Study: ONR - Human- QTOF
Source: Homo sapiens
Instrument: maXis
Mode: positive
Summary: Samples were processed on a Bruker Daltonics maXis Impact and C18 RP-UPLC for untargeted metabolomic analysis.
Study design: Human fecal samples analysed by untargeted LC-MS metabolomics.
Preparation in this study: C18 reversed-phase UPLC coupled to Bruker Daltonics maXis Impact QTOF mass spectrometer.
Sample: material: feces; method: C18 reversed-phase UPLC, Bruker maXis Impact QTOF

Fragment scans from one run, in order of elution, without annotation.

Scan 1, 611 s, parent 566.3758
# mz	Relative intensity
566.376	100
227.203	6
282.280	5
310.314	4
311.297	4
164.921	2
564.615	1
299.308	1
541.376	1
563.391	1
563.425	1
327.340	1
133.103	1
283.268	1
281.295	1
312.298	1
309.329	1
228.203	1

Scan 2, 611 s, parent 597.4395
# mz	Relative intensity
597.439	100

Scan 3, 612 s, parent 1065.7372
# mz	Relative intensity
1065.737	100
227.202	3
228.206	2
1063.711	1
1061.779	1

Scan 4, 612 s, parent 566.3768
# mz	Relative intensity
566.375	100
310.314	7
282.283	6
227.202	5
164.922	3
311.298	2
564.616	2
299.309	2
327.343	2
228.205	1
309.326	1
563.435	1
564.366	1
563.384	1
283.286	1
121.101	1
283.267	1
255.234	1

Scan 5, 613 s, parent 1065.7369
# mz	Relative intensity
1065.738	100
227.203	3
228.207	2
1063.693	1
1062.778	1
1061.775	1

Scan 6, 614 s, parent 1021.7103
# mz	Relative intensity
1021.710	100
227.203	3
1019.642	2
228.205	1

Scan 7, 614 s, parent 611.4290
# mz	Relative intensity
611.429	100
608.429	2
609.434	1
548.403	1
173.156	1
488.389	1

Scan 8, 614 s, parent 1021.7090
# mz	Relative intensity
1021.709	100
227.203	3
1019.636	2
228.206	1

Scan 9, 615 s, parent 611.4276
# mz	Relative intensity
611.428	100
608.425	2
548.404	1
609.423	1
609.466	1
173.154	1

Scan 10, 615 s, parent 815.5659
# mz	Relative intensity
815.566	100
813.575	12
812.599	2
811.594	1
117.090	1
175.136	1
759.505	1
227.200	1

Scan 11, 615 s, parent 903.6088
# mz	Relative intensity
903.609	100
900.655	8
899.649	6
901.641	6
677.417	1
816.065	1
816.574	1
902.026	1
845.549	1
738.558	1
227.202	1
815.560	1
678.419	1

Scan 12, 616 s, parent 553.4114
# mz	Relative intensity
553.411	100
550.631	5
551.636	2
551.375	1
551.706	1

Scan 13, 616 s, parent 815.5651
# mz	Relative intensity
815.564	100
813.577	9
812.599	2
117.091	1
811.596	1
175.134	1

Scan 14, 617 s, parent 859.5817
# mz	Relative intensity
859.581	100
857.606	7
856.624	5
855.623	4
633.387	3
227.202	1
634.391	1
117.055	1
228.209	1

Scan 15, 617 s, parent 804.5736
# mz	Relative intensity
117.091	100
175.134	70
801.573	54
233.175	39
804.562	30
802.572	27
115.076	17
186.125	17
313.201	15
291.218	14
429.289	13
747.512	13
81.031	12
389.254	12
255.157	12
176.137	11
371.243	10
487.328	9

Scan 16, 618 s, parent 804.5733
# mz	Relative intensity
117.091	100
175.134	81
233.176	46
801.572	29
804.563	23
186.125	18
291.219	17
802.577	14
313.201	14
389.254	13
429.284	13
487.328	13
371.244	13
255.159	12
115.076	12
747.502	10
545.368	10
215.146	9

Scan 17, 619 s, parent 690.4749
# mz	Relative intensity
690.475	100
552.539	11
687.503	3
553.541	3
326.308	1
547.476	1
688.501	1
534.526	1
669.449	1
550.524	1
688.441	1
633.443	1
669.955	1

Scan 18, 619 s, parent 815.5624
# mz	Relative intensity
815.562	100
813.580	2
589.359	2
812.597	1
811.594	1

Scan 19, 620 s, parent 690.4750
# mz	Relative intensity
690.475	100
552.540	11
687.499	3
553.542	3
326.307	1
547.477	1
669.451	1
688.500	1
548.481	1
688.462	1
227.202	1
157.123	1
550.524	1
633.470	1
573.449	1
284.299	1
534.535	1
633.436	1

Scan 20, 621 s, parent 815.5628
# mz	Relative intensity
815.563	100
589.360	2
812.599	1
813.576	1
811.595	1
117.093	1
590.363	1

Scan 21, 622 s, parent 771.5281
# mz	Relative intensity
771.528	100
545.334	11
769.548	6
546.337	3
115.076	2
768.571	2
101.060	1
517.303	1
547.338	1
227.200	1
770.019	1
573.366	1
767.571	1

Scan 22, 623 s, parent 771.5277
# mz	Relative intensity
771.528	100
545.332	12
769.546	5
546.337	3
101.059	2
768.569	2
115.076	1
770.025	1
357.284	1
573.361	1
768.512	1
227.203	1
767.570	1
517.300	1

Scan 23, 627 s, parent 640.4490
# mz	Relative intensity
640.449	100
637.470	4
638.471	2
603.444	1
173.155	1
324.207	1

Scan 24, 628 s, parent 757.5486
# mz	Relative intensity
757.549	100
227.202	1

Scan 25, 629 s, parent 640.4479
# mz	Relative intensity
640.448	100
413.254	2
637.466	2
603.443	1
638.466	1

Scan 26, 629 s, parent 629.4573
# mz	Relative intensity
173.155	100
115.113	50
237.224	49
627.482	31
294.245	27
117.092	26
231.197	25
145.061	23
371.241	22
311.224	18
266.249	18
381.277	18
369.263	17
429.285	16
485.350	14
543.390	14
427.304	14
81.032	13

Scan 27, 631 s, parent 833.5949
# mz	Relative intensity
117.092	100
175.134	77
233.176	46
831.583	27
186.125	20
227.202	16
81.031	16
389.252	15
115.077	14
291.219	14
313.200	14
255.157	11
833.584	11
157.103	11
429.284	9
487.327	8
545.368	8
447.296	7

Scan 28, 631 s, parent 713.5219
# mz	Relative intensity
713.522	100

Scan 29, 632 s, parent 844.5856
# mz	Relative intensity
844.586	100
117.092	1
757.550	1
175.135	1

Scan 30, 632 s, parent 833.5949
# mz	Relative intensity
117.092	100
175.134	76
233.176	46
186.125	22
115.076	21
313.200	17
291.219	17
81.032	11
831.582	11
157.104	11
371.244	11
389.254	10
255.157	9
176.138	9
429.285	9
447.298	9
234.178	8
487.328	8

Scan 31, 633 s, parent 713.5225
# mz	Relative intensity
713.523	100
513.344	1

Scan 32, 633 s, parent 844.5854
# mz	Relative intensity
844.585	100
175.134	1
117.092	1
227.203	1
842.578	1

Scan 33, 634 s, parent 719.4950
# mz	Relative intensity
716.531	100
715.528	39
719.496	35
717.533	18
714.525	2
416.318	1

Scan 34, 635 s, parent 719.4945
# mz	Relative intensity
716.531	100
715.528	35
719.495	20
717.534	17
714.523	1

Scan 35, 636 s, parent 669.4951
# mz	Relative intensity
669.495	100
469.318	1

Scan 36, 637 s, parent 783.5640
# mz	Relative intensity
783.563	100
367.360	2
781.527	1
780.526	1
227.204	1
101.059	1
781.191	1
117.093	1
228.205	1
283.265	1

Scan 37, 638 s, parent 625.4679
# mz	Relative intensity
625.468	100
622.032	25
623.034	6
540.010	3
558.019	1
477.992	1
475.997	1
393.974	1
541.011	1
455.990	1

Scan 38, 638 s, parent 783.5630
# mz	Relative intensity
783.563	100
781.550	2
101.059	1
227.202	1
367.359	1
780.505	1
780.551	1
171.137	1
311.291	1
117.092	1

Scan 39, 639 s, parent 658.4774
# mz	Relative intensity
655.479	100
656.482	47
227.202	22
173.154	17
421.270	9
115.112	9
576.464	8
369.265	4
429.284	4
117.091	3
231.197	3
371.241	3
645.494	3
311.220	3
427.308	2
487.326	2
543.391	2
485.347	2

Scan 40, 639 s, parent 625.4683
# mz	Relative intensity
625.469	100
622.032	5
623.035	1
540.010	1

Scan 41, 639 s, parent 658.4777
# mz	Relative intensity
655.479	100
656.482	46
173.155	23
227.202	22
115.112	13
576.464	9
421.268	8
117.092	6
429.286	5
231.197	4
645.486	4
311.222	4
371.242	4
487.328	3
81.031	3
445.315	3
603.459	3
369.265	3

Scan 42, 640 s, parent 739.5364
# mz	Relative intensity
739.536	100
157.123	8
737.524	2
227.202	2
736.549	2
429.285	2
99.081	2
215.165	1
117.090	1
371.243	1
115.075	1
367.359	1
175.134	1
487.333	1
177.117	1
353.232	1
158.124	1
233.173	1

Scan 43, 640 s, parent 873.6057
# mz	Relative intensity
873.605	100
871.617	6
175.132	1
117.092	1
870.613	1
872.085	1
871.072	1
186.125	1

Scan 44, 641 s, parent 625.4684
# mz	Relative intensity
625.469	100
622.032	5
623.034	1
425.290	1
540.008	1

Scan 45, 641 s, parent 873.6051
# mz	Relative intensity
873.605	100
871.614	6
117.092	1
175.134	1
233.175	1
870.590	1
872.084	1

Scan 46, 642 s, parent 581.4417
# mz	Relative intensity
581.442	100
580.391	1

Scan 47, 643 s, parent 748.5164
# mz	Relative intensity
748.516	100
745.515	2
689.496	2
227.201	1
745.588	1
746.513	1
690.503	1
629.482	1
746.593	1
117.091	1
157.122	1
569.451	1
746.834	1

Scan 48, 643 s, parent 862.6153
# mz	Relative intensity
117.091	100
859.616	78
175.133	73
233.176	48
860.619	38
115.076	24
186.124	23
291.218	17
81.032	15
313.201	15
389.252	11
176.137	11
255.159	11
862.617	10
215.145	10
487.323	10
429.285	10
803.570	8

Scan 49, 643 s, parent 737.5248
# mz	Relative intensity
157.123	100
99.081	28
429.285	23
734.519	21
215.165	16
735.498	16
117.091	14
158.127	13
371.243	13
115.076	12
177.120	11
295.189	11
227.203	10
454.292	10
363.163	9
487.327	9
353.235	9
737.525	8

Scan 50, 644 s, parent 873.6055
# mz	Relative intensity
873.606	100
871.614	3
117.092	1
175.134	1
233.176	1
186.126	1

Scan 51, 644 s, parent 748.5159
# mz	Relative intensity
748.516	100
689.502	2
745.523	1
745.588	1
227.201	1
746.502	1
746.593	1
157.122	1
117.092	1
629.484	1
727.492	1
255.232	1
747.005	1

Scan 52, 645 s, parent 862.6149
# mz	Relative intensity
117.092	100
175.134	86
233.175	52
186.124	28
115.076	21
859.615	21
291.218	18
429.288	15
860.617	13
389.252	12
313.201	12
81.032	11
157.104	11
255.158	11
487.327	10
447.294	10
118.095	9
545.366	9

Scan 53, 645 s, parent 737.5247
# mz	Relative intensity
157.122	100
734.526	43
371.243	25
99.081	25
215.165	24
429.284	23
735.536	22
363.164	21
115.075	12
454.296	12
737.530	12
295.189	12
353.231	11
734.998	10
117.092	9
158.126	9
233.176	9
487.323	9

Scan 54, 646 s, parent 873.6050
# mz	Relative intensity
873.605	100
871.612	2
117.091	1
175.134	1
233.177	1

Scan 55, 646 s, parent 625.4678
# mz	Relative intensity
622.031	100
625.468	54
623.034	25
540.009	13
477.992	5
558.020	4
393.972	3
475.996	3
455.989	3
541.011	2
413.979	2
415.974	2
331.954	2
351.960	1

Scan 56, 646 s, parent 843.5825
# mz	Relative intensity
843.583	100
617.392	3
589.360	3
841.599	2
839.652	2
840.631	2
618.391	1
590.366	1
255.233	1
227.201	1
115.076	1
842.066	1
840.545	1

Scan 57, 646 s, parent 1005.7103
# mz	Relative intensity
1005.710	100
227.206	1
1003.681	1
256.237	1
255.230	1
1004.183	1
228.206	1
1002.147	1
1001.744	1

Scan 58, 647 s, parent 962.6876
# mz	Relative intensity
962.687	100
961.152	5
960.651	4
959.677	1
960.173	1

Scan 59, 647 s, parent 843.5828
# mz	Relative intensity
843.582	100
617.389	3
841.606	2
589.360	2
840.631	2
839.621	1
840.558	1
590.357	1
618.398	1
842.064	1
481.475	1
841.545	1

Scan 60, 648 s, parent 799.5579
# mz	Relative intensity
799.558	100
545.334	7
573.363	5
797.576	3
574.368	2
546.336	2
796.599	1
227.201	1
517.303	1
798.032	1
795.582	1
255.235	1
796.518	1

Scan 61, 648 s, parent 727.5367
# mz	Relative intensity
727.536	100
725.494	11
725.996	7
724.547	6
117.091	1
363.166	1
157.122	1
175.132	1
311.298	1
724.977	1
724.003	1
115.113	1
723.540	1
233.177	1
173.152	1

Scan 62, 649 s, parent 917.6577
# mz	Relative intensity
917.658	100
227.202	1
255.233	1
256.236	1
228.206	1

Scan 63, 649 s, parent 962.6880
# mz	Relative intensity
962.688	100
961.153	9
960.653	9
960.177	4
959.675	3

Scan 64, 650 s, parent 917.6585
# mz	Relative intensity
917.658	100
255.234	1
227.202	1
256.237	1
228.205	1

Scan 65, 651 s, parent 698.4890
# mz	Relative intensity
698.489	100
414.300	3
669.481	2
695.506	2
339.271	1
696.507	1
173.154	1
561.487	1
415.305	1
670.485	1
321.260	1
457.270	1
427.254	1
227.200	1

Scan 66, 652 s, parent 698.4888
# mz	Relative intensity
698.489	100
695.506	2
414.302	1
669.477	1
173.154	1
339.269	1
415.305	1
696.517	1
201.164	1

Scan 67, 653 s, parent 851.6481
# mz	Relative intensity
227.202	100
255.233	99
256.237	18
228.205	15
199.170	7
283.265	7
257.240	1
284.268	1
145.087	1
175.132	1
200.173	1
229.207	1
299.260	1
117.090	1
271.229	1

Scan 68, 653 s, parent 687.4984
# mz	Relative intensity
173.154	100
684.514	61
115.112	59
685.515	39
231.197	22
429.285	21
117.092	21
371.242	19
369.265	15
174.158	14
487.326	13
185.135	13
485.347	10
427.306	10
311.222	10
543.391	10
445.316	10
601.429	10

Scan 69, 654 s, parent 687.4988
# mz	Relative intensity
173.154	100
115.112	48
685.524	47
684.514	29
371.240	20
117.091	20
231.196	15
81.032	15
429.284	14
369.263	14
174.159	12
427.305	11
387.273	9
543.388	9
485.346	8
487.324	8
116.116	8
311.223	7

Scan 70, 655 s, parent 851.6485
# mz	Relative intensity
255.233	100
227.202	98
256.237	18
228.205	14
283.265	9
199.170	8
848.584	3
847.584	2
311.297	2
257.241	2
284.267	2
145.086	2
171.138	2
117.091	1
229.208	1
849.601	1

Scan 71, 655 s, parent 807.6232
# mz	Relative intensity
255.233	100
227.202	95
256.236	16
228.205	15
199.171	7
283.265	6
257.239	2
284.269	1

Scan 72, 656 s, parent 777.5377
# mz	Relative intensity
777.537	100
255.233	12
227.202	10
775.573	1
256.234	1
228.205	1
774.578	1
157.121	1
773.568	1
756.510	1

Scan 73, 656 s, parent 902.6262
# mz	Relative intensity
902.626	100
899.646	8
900.650	4
117.092	1
175.133	1
233.177	1

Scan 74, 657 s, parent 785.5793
# mz	Relative intensity
785.580	100
